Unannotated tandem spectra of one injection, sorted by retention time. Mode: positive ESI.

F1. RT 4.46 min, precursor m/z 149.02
> 105.034	71
> 121.029	17
> 131.049	7
> 149.023	100

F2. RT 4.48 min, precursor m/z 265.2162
> 107.086	23
> 109.101	67
> 121.101	15
> 123.117	100
> 133.101	13
> 135.117	24
> 137.132	22
> 149.133	27
> 159.117	13
> 173.132	23
> 177.128	13
> 229.195	13
> 247.206	19
> 265.216	99

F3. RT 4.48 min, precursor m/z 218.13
> 121.041	5
> 127.112	5
> 130.046	14
> 135.056	7
> 137.054	8
> 144.062	6
> 156.074	6
> 168.098	22
> 176.932	7
> 177.103	71
> 186.108	32
> 194.943	100
> 195.114	5

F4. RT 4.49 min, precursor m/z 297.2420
> 107.086	56
> 109.101	87
> 111.081	31
> 121.101	95
> 123.117	34
> 127.112	62
> 135.117	100
> 137.132	28
> 149.132	83
> 173.132	23
> 233.226	50
> 243.210	37
> 261.221	67
> 279.231	48

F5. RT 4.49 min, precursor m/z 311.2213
> 107.086	50
> 109.102	86
> 121.101	54
> 133.101	65
> 135.117	54
> 155.107	46
> 163.112	49
> 167.106	66
> 181.122	63
> 209.117	54
> 247.205	50
> 265.216	73
> 275.200	100
> 293.211	72

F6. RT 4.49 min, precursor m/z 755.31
> 167.086	5
> 169.101	6
> 195.117	15
> 235.148	5
> 253.158	36
> 313.179	19
> 335.161	9
> 395.182	14
> 455.203	23
> 515.225	40
> 575.245	76
> 635.266	100
> 695.287	80
> 755.303	22

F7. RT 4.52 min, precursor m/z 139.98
> 116.966	100
> 139.982	68

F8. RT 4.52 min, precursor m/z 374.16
> 105.034	10
> 147.044	100
> 149.060	78
> 191.070	42

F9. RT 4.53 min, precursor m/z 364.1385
> 105.034	58
> 149.060	100
> 181.049	38

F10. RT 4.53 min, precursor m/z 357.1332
> 105.034	24
> 147.044	75
> 149.060	100
> 191.070	62

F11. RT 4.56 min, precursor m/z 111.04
> 111.044	34
> 111.081	100
> 111.092	17

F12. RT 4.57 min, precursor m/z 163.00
> 105.034	53
> 116.966	29
> 139.982	100

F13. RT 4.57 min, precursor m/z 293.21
> 107.086	31
> 121.101	26
> 133.101	27
> 135.117	26
> 137.096	29
> 145.101	34
> 149.096	36
> 151.112	54
> 159.117	24
> 163.112	39
> 165.128	39
> 247.206	33
> 275.201	71
> 293.210	100

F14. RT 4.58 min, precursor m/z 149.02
> 105.034	100
> 121.029	6
> 149.023	28

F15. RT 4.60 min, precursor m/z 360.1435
> 105.034	12
> 133.028	21
> 149.060	100
> 177.054	19

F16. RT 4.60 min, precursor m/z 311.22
> 107.086	28
> 109.101	40
> 121.101	36
> 125.096	28
> 133.101	28
> 149.096	31
> 165.127	33
> 209.117	33
> 229.194	29
> 247.205	40
> 265.215	25
> 275.200	80
> 293.211	100
> 311.220	33

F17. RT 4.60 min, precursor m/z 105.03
> 103.055	1
> 105.034	100

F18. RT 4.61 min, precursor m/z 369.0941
> 105.034	13
> 149.060	37
> 217.047	100

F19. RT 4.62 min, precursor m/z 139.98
> 116.966	100
> 139.982	68

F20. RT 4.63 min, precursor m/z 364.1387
> 105.034	52
> 149.060	100
> 181.049	36

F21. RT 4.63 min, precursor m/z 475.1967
> 105.034	44
> 149.023	40
> 149.060	46
> 161.036	6
> 163.075	100
> 355.164	17
> 415.185	28
> 429.336	20
> 475.203	12

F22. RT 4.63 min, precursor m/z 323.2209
> 107.086	23
> 109.101	24
> 121.101	20
> 123.081	21
> 125.096	20
> 137.096	22
> 153.091	19
> 153.127	22
> 207.137	46
> 259.206	19
> 277.216	25
> 287.164	20
> 287.199	17
> 323.219	100

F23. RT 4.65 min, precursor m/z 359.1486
> 105.034	62
> 121.029	77
> 163.075	92
> 179.070	100

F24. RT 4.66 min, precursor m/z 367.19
> 152.995	15
> 162.979	15
> 180.989	100
> 199.000	5
> 237.052	4

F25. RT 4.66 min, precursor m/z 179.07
> 119.086	4
> 121.029	100
> 155.975	4
> 161.133	7
> 179.071	47

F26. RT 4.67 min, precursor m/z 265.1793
> 105.034	5
> 105.070	8
> 107.086	9
> 109.101	4
> 119.086	4
> 121.101	8
> 147.117	4
> 149.096	12
> 191.106	13
> 209.117	16
> 219.174	18
> 247.169	7
> 247.205	4
> 265.179	100

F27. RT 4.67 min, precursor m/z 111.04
> 102.957	100

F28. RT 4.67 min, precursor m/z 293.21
> 107.086	17
> 109.101	16
> 121.101	23
> 133.101	18
> 135.080	20
> 149.096	28
> 151.112	59
> 163.111	27
> 165.127	24
> 177.127	25
> 247.205	28
> 257.190	16
> 275.201	46
> 293.210	100

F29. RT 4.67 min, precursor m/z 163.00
> 105.034	62
> 116.966	29
> 139.982	100

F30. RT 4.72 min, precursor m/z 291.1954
> 109.102	20
> 119.086	11
> 121.101	14
> 133.101	12
> 137.096	20
> 145.101	14
> 163.112	20
> 165.091	17
> 189.127	9
> 193.122	17
> 207.137	18
> 245.190	32
> 273.185	21
> 291.194	100

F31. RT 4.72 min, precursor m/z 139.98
> 111.969	5
> 116.966	100
> 139.982	63

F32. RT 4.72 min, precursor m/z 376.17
> 105.034	31
> 121.028	42
> 163.075	73
> 167.143	4
> 179.070	100
> 249.221	4
> 277.216	28
> 295.226	10
> 305.210	6
> 323.221	5
> 335.220	7

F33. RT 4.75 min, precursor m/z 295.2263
> 107.086	28
> 109.101	31
> 113.097	21
> 119.086	19
> 121.101	22
> 125.096	22
> 133.101	24
> 135.117	22
> 147.117	23
> 151.112	30
> 165.127	48
> 179.143	32
> 277.216	100
> 295.226	80

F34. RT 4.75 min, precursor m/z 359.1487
> 105.034	55
> 121.029	82
> 163.075	79
> 179.070	100

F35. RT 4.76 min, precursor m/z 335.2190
> 105.034	11
> 106.037	4
> 149.060	14
> 150.063	7
> 151.064	3
> 152.068	1
> 195.099	3
> 197.013	1
> 198.014	1
> 221.114	1
> 267.054	1
> 268.057	1
> 319.183	1
> 335.219	100

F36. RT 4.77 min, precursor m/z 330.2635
> 107.086	74
> 109.101	100
> 119.086	56
> 121.101	68
> 133.101	56
> 135.117	60
> 139.112	75
> 147.116	44
> 149.132	59
> 155.107	70
> 161.132	36
> 173.117	49
> 195.138	37
> 277.216	94

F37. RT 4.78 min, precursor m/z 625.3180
> 125.096	4
> 189.112	5
> 211.094	39
> 227.128	22
> 249.108	3
> 415.231	3
> 437.214	76
> 625.318	100

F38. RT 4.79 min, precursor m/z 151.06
> 105.034	76
> 106.037	59
> 107.039	100

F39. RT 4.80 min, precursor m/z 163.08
> 105.034	100
> 116.966	5
> 139.982	18

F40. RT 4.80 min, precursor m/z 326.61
> 105.034	75
> 106.037	6
> 149.060	100
> 150.063	11
> 303.071	6
> 311.076	6

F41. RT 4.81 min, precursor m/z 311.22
> 109.102	27
> 119.086	15
> 123.081	21
> 131.086	15
> 133.101	23
> 137.096	100
> 141.091	38
> 147.117	15
> 151.112	15
> 155.106	17
> 191.143	14
> 247.205	16
> 275.200	40
> 293.211	46

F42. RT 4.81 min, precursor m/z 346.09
> 105.034	100
> 106.037	4
> 149.060	56
> 220.992	11
> 247.008	26
> 273.024	16
> 291.034	17

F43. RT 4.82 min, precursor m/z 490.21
> 105.034	78
> 149.060	100
> 197.012	9
> 215.021	4
> 267.054	11
> 273.077	5
> 334.096	82
> 345.064	4
> 371.080	29
> 389.091	4
> 475.106	78
> 476.108	8

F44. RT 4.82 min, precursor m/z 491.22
> 105.034	82
> 149.060	100
> 150.063	5
> 179.001	5
> 197.012	10
> 267.054	10
> 273.077	5
> 334.096	58
> 345.064	5
> 371.080	30
> 389.091	5
> 475.106	80
> 476.109	10
> 491.225	4

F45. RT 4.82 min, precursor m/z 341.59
> 105.034	100
> 149.060	80
> 150.984	8
> 212.984	8
> 220.989	7
> 239.000	17
> 265.015	16
> 283.026	26

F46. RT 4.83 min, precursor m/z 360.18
> 105.034	42
> 106.037	24
> 109.101	11
> 121.029	24
> 122.032	13
> 125.096	4
> 149.060	100
> 150.063	77
> 155.106	9
> 163.075	23
> 164.078	23
> 179.070	22
> 180.074	22
> 189.112	12

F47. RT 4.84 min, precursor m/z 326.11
> 105.034	73
> 149.060	100
> 303.071	7
> 311.076	7

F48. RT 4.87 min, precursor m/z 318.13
> 105.034	24
> 106.037	20
> 107.040	7
> 149.060	69
> 150.063	100
> 151.065	67
> 152.068	43

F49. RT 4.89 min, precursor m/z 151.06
> 105.034	76
> 106.037	58
> 107.040	100
> 107.086	8

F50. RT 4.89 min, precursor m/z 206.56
> 105.034	100
> 179.001	13
> 197.012	52

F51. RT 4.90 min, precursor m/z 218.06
> 105.034	100
> 179.001	11
> 197.012	49
> 215.022	17

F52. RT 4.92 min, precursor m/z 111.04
> 102.957	100
> 105.948	96

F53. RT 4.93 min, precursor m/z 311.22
> 107.086	17
> 109.101	15
> 119.086	11
> 121.102	12
> 123.117	9
> 125.096	15
> 133.101	10
> 137.096	10
> 149.096	9
> 151.112	11
> 209.117	10
> 223.133	9
> 275.201	28
> 293.211	100

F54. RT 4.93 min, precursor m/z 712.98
> 105.034	5
> 149.060	17
> 197.012	6
> 227.128	7
> 267.054	20
> 371.080	32
> 399.075	100
> 417.084	7

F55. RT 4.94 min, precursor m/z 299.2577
> 107.086	41
> 109.101	100
> 111.117	57
> 119.086	39
> 121.101	37
> 123.117	78
> 133.101	60
> 137.132	37
> 141.127	77
> 147.117	53
> 155.143	86
> 161.132	50
> 175.148	36
> 245.226	71

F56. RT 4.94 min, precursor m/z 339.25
> 283.115	2
> 339.250	100

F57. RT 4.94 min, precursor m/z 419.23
> 123.008	12
> 141.018	53
> 159.029	54
> 169.013	56
> 187.024	100
> 215.018	18

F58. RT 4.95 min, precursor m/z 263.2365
> 107.086	20
> 109.101	55
> 119.086	24
> 121.101	27
> 123.117	30
> 133.101	33
> 135.117	24
> 147.117	28
> 149.132	23
> 161.132	34
> 163.148	20
> 175.148	23
> 245.226	100
> 263.236	98

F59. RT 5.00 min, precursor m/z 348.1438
> 105.034	18
> 121.029	24
> 149.060	100
> 165.055	88

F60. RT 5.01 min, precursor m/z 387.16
> 136.921	10
> 154.932	29
> 172.943	78
> 190.953	53
> 323.119	27
> 341.130	100
> 359.141	11

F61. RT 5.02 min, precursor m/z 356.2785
> 109.102	16
> 128.143	84
> 140.107	13
> 154.122	27
> 169.122	17
> 170.154	16
> 172.133	25
> 183.138	16
> 261.221	28
> 278.248	20
> 279.232	22
> 296.258	100
> 338.269	25
> 356.279	52

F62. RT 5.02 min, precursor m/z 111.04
> 102.957	100

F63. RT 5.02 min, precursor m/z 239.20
> 105.034	43
> 107.086	28
> 109.101	93
> 111.117	27
> 119.086	33
> 121.101	43
> 123.117	57
> 133.101	48
> 137.096	27
> 137.132	29
> 147.117	46
> 161.132	27
> 203.179	100
> 221.190	51

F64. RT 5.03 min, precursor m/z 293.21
> 105.034	35
> 107.086	11
> 109.102	9
> 121.101	10
> 145.101	11
> 149.060	100
> 149.096	16
> 151.112	12
> 163.111	23
> 165.127	38
> 179.143	14
> 247.205	18
> 275.200	23
> 293.211	62

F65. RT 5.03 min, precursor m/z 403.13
> 113.964	100
> 131.974	34
> 193.921	5
> 211.931	36
> 229.942	6
> 241.124	5
> 257.119	6
> 259.135	50
> 277.146	16

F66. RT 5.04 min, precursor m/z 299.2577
> 107.086	39
> 109.101	91
> 111.117	40
> 119.086	35
> 121.101	27
> 123.117	88
> 133.101	56
> 137.132	36
> 141.127	100
> 147.117	42
> 155.143	77
> 161.132	35
> 245.226	64
> 253.252	27

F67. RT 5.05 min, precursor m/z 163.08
> 105.034	62
> 116.966	26
> 139.982	100

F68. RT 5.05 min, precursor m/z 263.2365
> 107.086	17
> 109.101	47
> 119.086	23
> 121.101	30
> 123.117	28
> 133.101	38
> 135.117	25
> 147.117	30
> 149.132	21
> 161.132	28
> 163.148	16
> 175.148	18
> 245.226	100
> 263.237	83

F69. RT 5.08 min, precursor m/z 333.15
> 105.034	12
> 106.037	8
> 149.060	100
> 150.063	93

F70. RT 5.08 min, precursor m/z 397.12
> 105.034	46
> 163.075	42
> 231.063	58
> 245.078	100
> 356.218	13
> 374.229	10

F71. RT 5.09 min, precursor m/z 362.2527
> 107.086	5
> 125.096	47
> 141.091	40
> 153.091	6
> 159.101	52
> 171.101	32
> 189.112	100

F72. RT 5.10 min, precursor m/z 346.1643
> 105.034	8
> 119.049	22
> 149.060	72
> 163.075	100

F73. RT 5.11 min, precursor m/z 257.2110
> 107.086	50
> 109.101	100
> 111.117	31
> 113.096	57
> 119.086	28
> 121.101	31
> 123.117	48
> 133.101	51
> 137.133	43
> 147.117	26
> 193.195	26
> 203.179	74
> 211.205	33
> 221.190	23

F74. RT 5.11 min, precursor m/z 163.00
> 105.034	37
> 116.966	8
> 119.049	100
> 139.982	41

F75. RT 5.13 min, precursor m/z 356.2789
> 121.101	11
> 128.143	12
> 135.117	7
> 142.159	100
> 154.123	7
> 184.169	25
> 233.226	9
> 261.221	22
> 278.248	18
> 279.231	8
> 296.258	82
> 320.258	7
> 338.268	16
> 356.279	31

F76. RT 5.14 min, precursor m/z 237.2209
> 107.086	35
> 109.065	29
> 109.101	49
> 111.081	13
> 111.117	14
> 121.101	66
> 123.117	30
> 135.117	76
> 137.132	24
> 149.132	45
> 163.148	33
> 177.164	15
> 219.210	100
> 237.221	95

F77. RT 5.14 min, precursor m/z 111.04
> 111.044	41
> 111.081	100
> 111.092	42

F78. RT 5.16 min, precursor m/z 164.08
> 105.034	5
> 106.037	9
> 113.964	5
> 116.966	1
> 117.966	3
> 119.049	8
> 120.053	30
> 139.982	3
> 140.982	12
> 164.079	100

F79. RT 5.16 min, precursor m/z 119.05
> 107.049	4
> 109.065	42
> 119.049	100

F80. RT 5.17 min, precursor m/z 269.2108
> 107.086	10
> 109.101	15
> 113.096	11
> 121.101	17
> 123.117	11
> 125.096	34
> 135.117	11
> 141.127	35
> 155.106	100
> 205.194	8
> 215.180	6
> 223.205	20
> 233.191	6
> 251.201	12

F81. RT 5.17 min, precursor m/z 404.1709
> 105.034	65
> 149.060	100
> 177.054	6
> 221.080	15

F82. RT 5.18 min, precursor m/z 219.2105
> 107.086	29
> 109.101	22
> 121.101	48
> 123.117	17
> 135.117	56
> 137.132	11
> 141.001	4
> 149.133	52
> 163.148	29
> 172.952	4
> 177.163	11
> 191.058	3
> 203.142	6
> 219.210	100

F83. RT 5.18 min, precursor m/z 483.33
> 123.081	71
> 125.096	28
> 171.102	8
> 189.112	28
> 287.200	12
> 291.232	10
> 307.226	11
> 383.294	18
> 401.305	49
> 411.289	26
> 419.315	48
> 429.299	100
> 447.310	57
> 465.321	15

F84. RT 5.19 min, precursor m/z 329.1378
> 105.034	19
> 119.049	37
> 149.060	77
> 163.075	100

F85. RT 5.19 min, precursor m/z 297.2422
> 107.086	64
> 109.101	92
> 111.081	31
> 121.101	100
> 123.117	58
> 125.096	39
> 135.117	90
> 137.132	44
> 141.127	38
> 149.132	71
> 233.226	28
> 243.210	40
> 261.221	72
> 279.231	75

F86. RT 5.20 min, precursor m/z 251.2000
> 105.070	17
> 107.086	48
> 109.101	40
> 121.101	47
> 123.117	16
> 125.096	100
> 133.101	15
> 135.080	21
> 135.117	38
> 137.096	13
> 149.096	13
> 191.179	26
> 233.190	20
> 251.200	22

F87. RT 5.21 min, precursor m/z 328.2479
> 107.086	29
> 109.102	31
> 113.097	15
> 119.085	19
> 125.096	62
> 133.101	40
> 137.096	18
> 149.096	16
> 151.112	29
> 163.112	22
> 247.204	41
> 257.189	15
> 275.200	60
> 293.211	100

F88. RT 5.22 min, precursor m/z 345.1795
> 215.044	11
> 233.055	8
> 289.117	38
> 345.180	100

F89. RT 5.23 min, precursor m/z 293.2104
> 107.086	17
> 109.101	17
> 121.101	19
> 125.096	24
> 131.085	16
> 149.096	39
> 151.112	16
> 163.112	38
> 165.127	25
> 179.143	57
> 223.133	27
> 247.205	46
> 275.200	46
> 293.210	100

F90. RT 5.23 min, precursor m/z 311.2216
> 107.086	39
> 109.101	35
> 113.096	27
> 121.101	37
> 125.096	60
> 133.101	28
> 149.096	33
> 151.112	30
> 163.112	49
> 165.127	25
> 167.107	31
> 247.205	78
> 275.200	82
> 293.211	100

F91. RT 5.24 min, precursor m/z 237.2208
> 107.086	39
> 109.101	48
> 111.081	15
> 111.117	14
> 113.060	19
> 121.101	64
> 123.117	36
> 125.060	21
> 135.117	76
> 137.132	20
> 149.132	55
> 163.148	33
> 219.210	97
> 237.221	100

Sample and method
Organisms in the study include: Homo sapiens, Felis catus
Acquired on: qExactive
Preparation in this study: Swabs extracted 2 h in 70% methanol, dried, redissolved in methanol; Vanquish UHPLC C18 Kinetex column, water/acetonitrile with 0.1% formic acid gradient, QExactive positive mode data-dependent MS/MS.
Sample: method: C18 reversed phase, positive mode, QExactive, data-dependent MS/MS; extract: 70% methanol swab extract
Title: Fermentation Festival Samples GNPS
Tags: Fermentation
